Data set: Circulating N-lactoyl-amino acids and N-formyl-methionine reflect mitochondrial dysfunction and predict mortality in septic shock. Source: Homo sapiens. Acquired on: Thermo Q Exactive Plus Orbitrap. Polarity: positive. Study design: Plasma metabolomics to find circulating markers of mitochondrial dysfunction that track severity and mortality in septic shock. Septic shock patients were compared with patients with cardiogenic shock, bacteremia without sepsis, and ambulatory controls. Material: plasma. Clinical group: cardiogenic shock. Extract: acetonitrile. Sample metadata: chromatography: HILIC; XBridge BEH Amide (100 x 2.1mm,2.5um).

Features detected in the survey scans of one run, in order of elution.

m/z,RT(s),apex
136.062,180,2.4e5
260.059,180,1.6e5
202.047,180,1.6e5
356.243,180,1.5e5
582.245,180,1.5e5
333.144,180,1.4e5
141.139,180,1.3e5
217.072,180,1.3e5
605.237,180,1.1e5
245.186,180,7.2e4
477.213,180,6.9e4
185.092,180,6.6e4
135.044,180,6.2e4
587.182,180,6.1e4
784.295,180,5.8e4
590.182,180,5.8e4
474.309,180,5.7e4
135.092,180,5.4e4
583.757,181,1.9e5
201.022,181,5.7e4
246.108,182,1.0e5
390.193,182,9.9e4
218.048,184,8.0e5
332.140,184,7.5e5
354.122,184,1.1e5
145.076,184,6.9e4
279.132,185,2.1e5
262.012,185,1.3e5
121.065,185,8.4e4
269.126,186,2.7e5
74.060,186,1.9e5
441.124,186,1.7e5
157.975,186,9.1e4
285.100,186,7.4e4
665.245,186,6.1e4
295.066,187,1.3e6
224.029,187,8.6e5
305.197,187,6.7e5
199.001,187,4.7e5
308.183,187,3.3e5
425.069,187,2.4e5
235.108,187,2.3e5
174.103,187,2.1e5
200.054,187,2.0e5
200.997,187,1.9e5
181.010,187,1.7e5
104.992,187,1.7e5
177.000,187,1.3e5
99.055,187,1.2e5
160.025,187,1.0e5
130.065,187,7.0e4
360.068,187,5.7e4
641.213,187,5.7e4
182.104,189,4.3e5
259.119,189,3.2e5
323.135,189,2.1e5
181.061,189,1.7e5
100.112,189,1.6e5
308.070,189,1.3e5
313.085,189,1.1e5
127.123,189,8.4e4
257.113,190,6.8e5
118.065,190,6.3e5
138.043,190,4.8e5
272.086,190,3.8e5
360.274,190,3.5e5
190.050,190,3.5e5
273.084,190,3.4e5
186.076,190,2.2e5
581.239,190,2.1e5
132.066,190,2.0e5
195.099,190,1.4e5
248.141,190,1.3e5
481.067,190,7.0e4
73.076,190,6.4e4
360.203,191,8.0e5
274.201,191,5.8e5
396.162,191,5.0e5
80.948,191,4.2e5
245.077,191,4.0e5
251.102,191,3.1e5
85.028,191,2.7e5
146.060,191,1.6e5
82.945,191,1.5e5
267.009,191,1.4e5
325.017,191,1.2e5
370.172,192,1.0e6
158.118,192,9.6e5
193.163,192,3.3e5
370.208,192,2.6e5
603.265,192,1.7e5
490.207,192,1.6e5
152.022,193,9.4e5
208.133,193,5.0e5
114.733,193,3.7e5
113.404,193,3.6e5
194.006,193,2.8e5
177.074,193,1.6e5
371.167,194,3.2e5
155.093,194,3.2e5
309.062,194,2.7e5
256.300,194,2.6e5
696.312,194,2.3e5
420.124,194,2.2e5
265.081,194,1.5e5
252.123,194,1.2e5
72.044,194,1.1e5
172.119,196,1.1e6
339.141,196,7.4e5
307.065,196,5.0e5
358.258,196,4.5e5
426.144,196,1.1e5
86.071,197,5.1e5
160.087,197,4.0e5
302.196,197,3.7e5
99.043,197,3.7e5
227.241,197,2.9e5
71.048,197,1.9e5
258.108,197,1.4e5
114.084,198,1.4e6
227.163,198,1.9e5
489.936,198,1.4e5
86.070,198,1.1e5
279.131,199,4.8e5
331.231,199,1.5e5
284.185,200,1.3e6
425.189,200,3.6e5
113.406,200,3.3e5
226.082,200,2.7e5
113.058,200,2.1e5
118.086,201,1.3e6
200.074,201,7.8e5
137.084,201,3.5e5
356.192,201,2.3e5
167.069,201,1.7e5
102.066,201,1.4e5
358.208,201,1.2e5
96.922,201,8.4e4
312.130,203,8.9e5
248.059,203,7.3e5
245.103,203,6.5e5
272.186,203,5.1e5
124.087,203,3.3e5
127.039,204,1.4e6
321.119,204,1.1e6
180.088,204,3.8e5
142.086,204,1.9e5
230.047,204,1.8e5
167.045,204,8.4e4
367.222,204,7.7e4
585.270,205,3.3e5
97.028,205,2.5e5
79.228,205,1.4e5
554.144,205,1.2e5
79.006,205,9.6e4
220.137,205,5.6e4
181.061,206,6.1e5
257.149,206,5.6e5
229.082,206,4.5e5
157.061,206,2.9e5
133.050,206,2.4e5
156.077,206,2.3e5
85.028,206,2.2e5
211.071,206,1.9e5
175.054,206,1.7e5
248.128,206,1.2e5
251.103,206,1.1e5
122.096,206,1.0e5
198.112,206,6.5e4
100.112,207,9.0e5
133.076,207,8.8e5
207.059,207,8.5e4
121.040,207,8.2e4
83.085,207,7.4e4
164.057,207,6.7e4
159.051,209,5.1e5
125.164,209,4.5e5
139.050,209,4.0e5
176.128,209,1.8e5
179.147,209,1.2e5
318.227,209,1.0e5
122.024,209,9.9e4
182.118,209,9.9e4
254.117,209,8.6e4
193.061,209,5.5e4
259.093,210,4.4e5
91.054,210,4.2e5
376.096,210,2.5e5
665.245,210,1.7e5
224.128,210,1.3e5
79.006,210,1.3e5
223.071,210,1.2e5
111.055,210,1.2e5
143.082,210,9.0e4
201.087,210,8.1e4
233.128,210,7.1e4
174.149,210,6.4e4
291.109,210,5.9e4
603.293,211,5.6e5
621.303,211,3.1e5
